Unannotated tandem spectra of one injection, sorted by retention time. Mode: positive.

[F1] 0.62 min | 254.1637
84.0737,5
98.0594,12
122.0913,6
123.1076,5
126.0743,6
143.0801,5
154.0166,5
166.0531,5
167.1191,30
168.0881,5
181.1068,5
194.1334,12
195.1123,100
196.1159,25
234.9588,5
237.1328,8

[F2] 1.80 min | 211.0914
105.0404,20
110.0706,15
154.0720,14
167.0905,11
168.0664,100
169.0622,17
183.0881,68
184.0956,17
185.0733,18
194.0779,11
196.0670,61
197.0684,40

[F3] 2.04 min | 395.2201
70.0634,8
98.0596,7
110.0722,65
155.0920,66
168.0967,7
169.1007,9
181.0985,8
199.1032,8
208.1154,8
209.0947,9
217.1166,52
218.1200,7
220.1219,6
221.0993,12
231.0867,8
235.1216,7
248.1138,13
249.0993,30
266.1248,100
267.1277,26
300.1500,9
328.1342,14
335.1948,6
339.1964,13
341.2051,7
345.1687,9
346.1542,18
363.1817,16

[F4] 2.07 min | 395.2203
70.0649,13
86.0979,15
110.0723,100
111.0627,8
155.0922,71
156.0990,11
165.1310,9
168.0940,14
176.0783,7
201.0753,8
208.0932,8
211.1360,7
217.1181,41
220.1195,20
221.1068,17
249.0981,31
266.1240,67
267.1335,11
290.6811,8
293.1969,9
296.1580,13
314.1715,14
328.1364,10
336.1144,7
339.1978,15
345.1727,35
346.1563,12
363.1833,12

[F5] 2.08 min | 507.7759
110.0676,23
136.0554,12
147.1112,15
159.1453,11
181.0962,15
183.1458,11
191.0826,29
199.1086,12
208.1096,24
209.0969,16
213.1272,15
217.1211,45
218.1188,18
248.1163,15
249.0966,18
266.1278,42
286.1455,14
296.1581,15
302.1645,11
314.1741,100
328.1899,18
328.6862,13
336.6873,13
345.1677,15
346.1496,23
363.1760,45
474.2045,28
491.2197,18

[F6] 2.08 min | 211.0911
84.9621,10
95.0720,6
105.0406,6
110.0708,7
142.0530,9
165.0611,7
166.1192,6
168.0671,100
169.0708,18
170.0693,5
179.0584,16
180.0707,5
182.0792,7
183.0892,50
196.0625,30
197.0701,68
198.0652,8

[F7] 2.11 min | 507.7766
110.0711,47
155.0914,18
173.0918,7
180.1124,10
181.0949,11
191.0851,20
199.1112,11
208.1083,14
209.0874,8
217.1191,100
218.1222,12
235.1193,11
237.1148,16
246.1246,10
266.1237,38
296.1530,8
300.1481,10
314.1700,78
315.1783,11
328.1589,10
345.1669,24
346.1542,28
363.1756,42
364.1849,9
446.2144,8
473.2207,19
474.2096,25
491.2366,8

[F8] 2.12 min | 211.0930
70.0604,6
98.0471,13
110.0574,9
139.1283,13
139.9942,6
146.0695,6
152.0457,8
154.0680,9
155.0708,10
167.0736,9
168.0681,100
169.0690,26
179.0591,35
183.0919,36
184.0787,7
196.0657,56
197.0710,86
198.0755,24

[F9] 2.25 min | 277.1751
70.0639,62
71.0671,12
72.0808,12
84.0443,42
86.0938,19
98.0597,18
115.0853,9
130.0497,33
147.0771,32
151.1159,9
155.1503,10
167.1530,9
169.1332,33
170.1276,7
171.0434,7
183.1497,100
184.1499,12
194.1245,8
197.1286,33
198.1217,10
199.1368,7
211.1444,71
212.1467,9
227.1042,45
228.1088,7
244.1292,44
264.2076,15
265.1878,7

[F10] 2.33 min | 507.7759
107.0623,12
120.0855,12
181.1001,34
195.1185,20
208.1160,16
217.1154,100
223.1430,12
229.1596,31
244.1701,21
249.0983,18
263.1332,15
266.1171,33
267.1290,12
272.1375,12
279.1373,14
286.1239,13
291.1240,12
299.1862,13
300.1406,14
314.1732,62
315.1713,18
328.1733,18
329.1625,14
346.1442,27
363.1776,24
473.2344,14
474.2070,25
491.2526,14

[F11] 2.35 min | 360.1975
70.0652,13
103.0510,4
104.0527,7
155.0817,3
175.0846,2
181.0959,4
183.1505,6
184.0783,3
184.1475,3
191.1322,4
199.0464,3
201.1156,3
219.1333,3
221.0908,3
228.9819,2
229.1537,100
230.1522,14
241.0754,3
245.1301,2
248.1665,3
261.0691,3
264.0643,4
294.1686,3
306.1832,3
308.0822,3
314.1557,3
326.1852,2
339.0299,2

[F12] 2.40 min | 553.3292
70.0584,4
136.0700,8
148.0556,4
167.0839,7
195.0648,11
211.1456,16
212.1016,26
213.0833,15
215.1321,5
223.0760,6
229.1553,40
230.1110,100
231.1195,18
232.1535,4
244.1253,8
245.1119,34
292.1277,5
307.1877,6
321.6767,5
325.1914,10
326.2053,6
329.1891,5
343.1955,10
351.1783,4
393.2554,4
405.2140,5
440.2516,10
553.3300,5

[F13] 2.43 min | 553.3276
98.0595,10
147.0801,6
167.0828,18
183.1466,11
184.1402,9
196.0810,8
211.1459,13
212.1045,53
228.1213,6
229.1537,100
230.1493,18
231.1155,6
244.1278,12
246.1191,9
263.1329,6
267.1393,7
279.1454,6
308.1589,14
309.1482,13
324.1049,6
325.1852,27
326.1782,25
327.1929,6
343.1948,14
376.7103,6
405.2141,6
422.2342,8
440.2435,21

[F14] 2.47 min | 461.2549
71.0670,13
82.0639,11
87.0987,8
98.0533,22
147.1111,9
167.0817,9
169.1324,35
181.0898,11
187.1439,8
189.1022,13
195.0932,9
197.1308,28
215.1417,10
218.1438,8
229.1335,8
239.0905,17
244.1235,8
245.1204,7
261.1105,9
263.1347,100
289.1181,11
302.2257,9
304.1960,7
336.1258,8
346.6543,11
360.1914,55
361.1884,32
382.1364,11

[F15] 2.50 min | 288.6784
70.0635,15
86.0964,7
95.0596,8
96.0752,6
102.0893,6
110.0694,100
111.0612,8
116.0707,9
117.0733,8
118.0754,6
122.0845,7
135.0757,7
139.1357,6
178.1349,72
179.1310,8
181.0985,6
184.0786,7
186.1512,6
192.0854,8
206.1320,11
207.0482,7
207.1582,7
223.1559,83
224.1566,18
225.1566,13
251.1474,41
252.1638,12
256.1187,6

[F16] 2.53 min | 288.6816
70.0635,7
83.0541,5
86.0963,9
87.0987,4
93.0443,5
96.0564,4
107.0621,5
110.0703,100
111.0715,5
116.0714,10
149.1046,5
155.0994,4
156.0564,4
167.1557,6
171.0726,6
177.1147,4
178.1326,68
179.1314,12
180.1389,8
195.0826,4
206.1288,9
207.1488,5
210.0487,4
210.9550,4
223.1539,65
224.1532,7
234.1225,6
251.1608,10

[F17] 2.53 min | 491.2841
70.0603,9
136.0760,27
169.1311,9
172.1201,10
173.0999,11
179.0967,12
181.0983,9
183.1407,14
190.1202,25
197.1267,13
199.1090,15
211.1402,16
213.1268,12
229.1535,100
230.1483,12
235.1469,23
242.1337,9
245.1270,34
246.1049,14
247.0400,16
250.1051,9
263.1404,17
265.0928,10
279.1276,12
290.1484,9
322.0999,10
366.6830,10
378.1297,15

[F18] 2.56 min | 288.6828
70.0624,11
71.0668,3
83.0599,6
86.0931,3
90.0257,3
93.0430,7
95.0559,3
109.0697,3
110.0696,100
111.0704,4
116.0689,13
122.0675,3
148.0478,3
155.0918,5
166.0571,6
178.1318,68
179.1357,7
183.1475,4
189.1076,3
206.1286,6
207.1361,3
222.1591,3
223.1561,39
224.1555,10
229.0366,3
233.1311,3
251.1523,12
262.9569,3

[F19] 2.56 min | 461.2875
70.0662,7
72.0806,10
99.0655,6
117.0730,4
126.0528,5
154.0719,6
166.0901,10
169.1309,21
170.1364,8
195.1027,4
196.1165,9
197.1282,42
218.1340,5
223.1520,7
244.1300,6
254.1532,5
263.1401,100
264.1425,23
326.1965,5
338.1617,5
344.1069,7
348.1835,12
350.1635,5
360.1902,54
361.1928,14
362.1996,5
397.2087,4
461.2821,8

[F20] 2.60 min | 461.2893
70.0603,14
72.0806,14
98.0583,8
102.0891,7
123.1218,6
136.0774,7
147.1032,8
167.1171,6
169.1326,63
170.1237,8
197.1293,29
213.1174,7
227.0935,7
239.0803,6
245.1301,7
247.0299,7
251.1443,13
252.1149,8
253.0773,7
263.1367,87
264.1379,39
267.1599,7
281.0784,7
323.1989,8
348.1813,8
349.1863,8
360.1883,100
361.1954,14

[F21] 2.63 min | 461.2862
70.0626,7
71.0615,9
72.0806,7
98.0594,15
120.0853,8
126.0479,12
148.0789,9
166.0890,7
169.1315,45
170.1400,7
197.1232,12
218.1342,6
240.0866,8
246.1222,8
251.1451,11
263.1381,100
286.0587,7
288.7494,7
318.2181,10
332.1523,6
332.6636,7
348.1984,7
360.1930,55
361.1968,15
364.2231,19
365.1923,7
369.1280,7
397.7172,8

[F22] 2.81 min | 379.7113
143.1106,21
169.0978,27
170.1354,11
171.1096,10
172.1116,10
173.0578,11
179.0368,10
183.1077,16
199.1051,23
200.1088,11
217.1305,100
220.1250,14
227.1026,13
229.1091,17
230.1376,12
240.1715,11
245.1282,38
246.1689,12
250.1552,10
251.0230,11
268.1673,18
289.0851,11
298.1671,12
299.1636,12
306.1606,11
330.1455,14
342.1941,14
344.1714,10

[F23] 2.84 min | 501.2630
70.0624,7
120.0807,13
133.0607,13
136.0735,13
147.0414,6
155.0800,41
183.1483,40
204.1391,8
213.0868,51
217.1308,21
229.0930,11
230.1131,100
231.1225,8
233.1284,22
234.1291,11
240.1747,15
245.1282,12
252.1332,15
261.1224,18
301.1971,9
329.1863,13
337.2203,31
338.2266,11
365.2234,10
390.1889,9
399.2062,8
415.1979,6
484.2786,6

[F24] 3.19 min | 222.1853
116.0614,5
120.0434,4
130.0050,4
138.0473,4
145.0616,5
151.0409,4
152.0510,7
171.0674,2
174.9917,3
179.0593,100
179.1391,3
181.0809,3
190.9998,4
197.0713,12
207.0529,32
208.0578,7

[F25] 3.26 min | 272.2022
159.0673,28
160.0310,8
161.0728,6
168.0885,6
172.0810,15
173.0749,7
178.0578,19
184.0717,27
185.0836,14
186.0849,7
200.0642,5
203.0595,8
207.0573,5
211.0663,5
217.0345,5
217.1660,9
224.0580,9
226.9391,5
233.2137,6
255.0081,5
270.1846,35
272.2015,100

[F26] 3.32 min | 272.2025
118.0199,5
131.9748,5
159.0698,11
168.0863,10
172.0737,19
173.0831,4
174.0824,6
184.0771,31
185.0806,26
186.1053,4
202.9866,5
210.9827,4
212.1138,5
248.8768,8
255.0383,4
270.1817,17
272.2038,100

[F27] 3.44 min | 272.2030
130.0634,7
153.0454,6
158.0535,7
159.0678,60
160.0641,14
171.0561,9
172.0785,24
179.0677,14
181.1242,5
183.0595,10
184.0724,36
185.0826,37
186.0990,14
198.0946,12
200.1093,6
202.1431,6
204.1072,8
206.0496,5
207.0573,7
225.0609,8
227.0735,6
227.9580,7
251.9838,6
253.0130,6
255.0182,6
256.1780,11
270.1779,36
272.1996,100

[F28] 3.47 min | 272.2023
117.0524,7
145.0541,6
146.0615,5
158.0533,10
159.0661,58
159.2013,5
160.0738,13
161.0726,6
168.0800,13
169.0814,5
170.0525,7
172.0773,39
173.1334,4
179.0569,14
184.0751,19
185.0795,15
186.0815,6
198.0986,6
206.0442,7
207.0479,10
234.9883,8
252.0544,4
254.0165,5
256.0164,5
256.1796,6
266.9829,8
270.1811,32
272.2014,100

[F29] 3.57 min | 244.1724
92.0569,2
100.0767,2
117.0591,2
118.0612,2
140.0013,2
140.0540,2
146.0566,3
158.0530,2
159.0681,43
160.0659,3
161.0723,3
168.0797,2
172.0755,27
173.0748,3
174.0569,3
174.8765,2
184.0714,15
185.0808,12
186.0898,2
198.0851,2
199.1181,2
206.9833,2
237.0344,2
242.1453,3
244.1684,100

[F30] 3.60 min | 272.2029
120.0434,2
143.0801,2
158.0692,2
159.0675,51
160.0710,6
163.0536,4
168.0881,2
172.0761,18
173.0796,3
174.0991,2
175.0592,2
180.0617,3
182.0945,2
184.0745,23
185.0818,14
186.0923,2
188.0690,2
190.8502,4
199.0913,2
206.0564,5
210.0300,3
210.2148,6
233.9925,3
244.2426,2
252.9717,2
259.1260,2
270.1870,27
272.2016,100

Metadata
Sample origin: Pseudomonas aeruginosa
Acquired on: microTOF LC
Extract: ethyl acetate/methanol
Genotype: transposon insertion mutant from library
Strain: PA14
Data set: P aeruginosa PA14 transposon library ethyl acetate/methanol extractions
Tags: proteomics
